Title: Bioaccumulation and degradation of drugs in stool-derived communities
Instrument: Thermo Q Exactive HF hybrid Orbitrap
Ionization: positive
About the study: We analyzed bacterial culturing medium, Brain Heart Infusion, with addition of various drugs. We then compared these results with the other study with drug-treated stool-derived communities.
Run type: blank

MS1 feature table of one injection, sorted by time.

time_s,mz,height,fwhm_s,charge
160,375.090,2.0e5,2,-
160,330.119,2.0e5,2,-
160,241.060,1.9e5,2,-
160,132.066,1.8e5,2,-
160,306.039,1.5e5,2,-
160,307.979,1.4e5,2,-
160,92.068,1.3e5,2,-
160,244.970,1.2e5,3,-
160,94.071,1.1e5,2,-
160,265.038,1.1e5,2,-
160,284.057,1.0e5,2,-
160,319.000,9.9e4,2,-
160,204.952,9.4e4,3,-
160,285.997,9.2e4,2,-
160,431.051,8.8e4,2,-
160,269.161,8.5e4,3,-
160,245.978,8.0e4,2,-
160,453.033,8.0e4,2,-
160,212.985,7.8e4,2,-
160,213.983,6.3e4,3,-
160,381.000,6.3e4,2,-
160,172.097,4.2e4,12,-
160,433.332,4.0e4,5,-
160,174.055,3.8e4,7,-
160,223.996,3.7e4,2,-
160,196.995,3.1e4,2,-
161,86.060,5.8e5,4,1
161,261.042,1.8e5,2,-
161,331.127,1.4e5,2,-
161,229.046,1.2e5,2,-
161,251.086,9.3e4,2,-
161,266.952,8.3e4,2,-
161,272.939,6.7e4,3,-
161,255.984,5.9e4,2,-
161,139.050,5.4e4,7,-
161,98.985,4.9e4,24,-
161,238.021,4.6e4,2,-
161,188.107,4.0e4,6,-
161,142.050,3.1e4,4,-
161,214.100,2.2e5,6,-
